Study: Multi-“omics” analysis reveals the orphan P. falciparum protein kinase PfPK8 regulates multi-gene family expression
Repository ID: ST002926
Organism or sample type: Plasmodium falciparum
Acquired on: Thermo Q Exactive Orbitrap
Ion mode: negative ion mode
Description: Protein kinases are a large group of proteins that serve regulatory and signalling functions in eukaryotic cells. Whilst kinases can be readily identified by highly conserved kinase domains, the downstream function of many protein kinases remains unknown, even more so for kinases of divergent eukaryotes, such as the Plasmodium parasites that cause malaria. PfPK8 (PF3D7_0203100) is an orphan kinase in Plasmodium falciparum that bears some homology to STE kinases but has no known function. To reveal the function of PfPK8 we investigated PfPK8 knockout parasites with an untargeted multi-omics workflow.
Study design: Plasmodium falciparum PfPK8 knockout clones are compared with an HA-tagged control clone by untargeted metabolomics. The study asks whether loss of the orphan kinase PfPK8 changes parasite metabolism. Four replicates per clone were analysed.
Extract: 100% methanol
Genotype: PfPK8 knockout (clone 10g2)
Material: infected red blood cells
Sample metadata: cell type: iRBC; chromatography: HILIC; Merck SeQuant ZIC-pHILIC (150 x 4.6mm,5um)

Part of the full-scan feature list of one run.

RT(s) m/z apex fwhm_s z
539 160.062 6.6e4 31 -
539 142.051 6.6e4 5 -
539 93.973 6.5e4 8 -
539 637.349 6.5e4 21 -
539 143.035 6.3e4 8 -
539 149.082 5.5e4 18 -
540 608.336 7.4e4 14 -
540 165.041 6.5e4 8 -
540 737.270 6.3e4 11 -
541 221.155 6.7e4 21 -
542 735.271 2.6e5 49 -
542 237.038 8.4e4 8 -
542 359.125 6.5e4 8 -
544 89.031 2.4e5 18 -
545 112.978 2.0e5 19 -
545 475.118 1.2e5 8 -
545 112.998 8.1e4 9 -
546 852.492 1.2e5 12 1
548 696.300 1.6e5 15 -
548 105.936 7.4e4 6 -
550 675.390 3.1e5 13 1
550 516.331 1.2e5 7 -
550 253.131 1.0e5 34 -
550 93.972 9.5e4 8 -
551 851.489 2.3e5 15 -
552 173.093 2.1e5 29 -
552 93.973 1.3e5 8 -
553 112.994 1.8e5 20 -
553 499.253 8.7e4 24 -
553 134.047 8.1e4 7 -
553 91.028 1.8e5 31 -
553 381.178 8.0e4 4 -
555 301.087 1.1e5 7 -
557 237.045 3.5e5 32 -
557 203.104 8.6e4 14 -
558 87.009 9.3e4 10 -
559 328.045 1.1e5 7 -
560 93.973 1.3e5 6 -
560 296.137 1.0e5 9 -
560 89.035 9.9e4 4 -
562 399.250 1.1e5 5 -
562 534.237 5.1e4 15 -
563 112.995 1.5e5 7 -
564 89.019 2.7e5 8 -
564 205.606 9.8e4 9 -
565 96.970 1.7e5 15 -
565 954.390 5.4e4 14 -
566 237.137 4.4e5 11 -
566 94.981 1.9e5 15 -
566 212.835 9.7e4 7 -
566 325.185 6.0e4 20 -
567 623.334 1.7e5 6 -
567 185.112 1.7e5 5 -
567 650.321 9.8e4 7 -
568 89.032 1.3e5 4 -
570 412.220 2.6e5 24 -
570 217.083 2.5e5 27 -
571 112.979 1.5e5 21 -
571 1192.487 5.9e4 13 -
571 112.974 5.7e4 8 -
572 455.182 2.2e5 23 -
572 112.977 1.4e5 20 -
573 129.039 2.0e5 6 -
574 241.091 1.1e5 10 -
577 101.061 1.9e5 4 -
577 106.981 5.4e4 31 -
578 93.973 2.0e5 16 -
578 1191.487 2.0e5 37 -
578 294.178 5.4e4 13 -
580 105.936 6.3e4 19 -
582 205.159 1.9e5 10 -
582 114.056 1.4e5 6 -
583 237.187 1.6e5 7 -
583 244.130 1.5e5 23 -
584 475.164 2.5e5 30 -
584 372.222 1.3e5 16 -
584 103.015 5.6e4 7 -
585 579.282 1.7e5 12 -
586 238.115 2.6e5 8 -
586 238.064 2.1e5 9 -
586 954.389 6.0e4 6 -
586 164.035 2.1e5 54 -
586 236.996 1.8e5 10 -
586 370.234 6.1e4 10 -
586 134.865 5.6e4 10 -
586 101.024 5.2e4 7 -
587 609.318 1.9e5 15 -
587 1190.986 1.3e5 8 -
587 332.147 1.1e5 18 -
588 487.306 1.4e5 9 -
588 499.169 5.9e4 4 -
588 91.022 5.5e4 30 -
589 475.264 2.7e5 21 -
589 112.994 1.5e5 17 -
589 259.129 1.2e5 53 -
590 317.126 2.4e5 17 -
590 1189.989 1.9e5 7 -
590 185.112 1.7e5 15 -
591 917.600 1.4e5 8 -
592 111.020 4.9e5 16 -
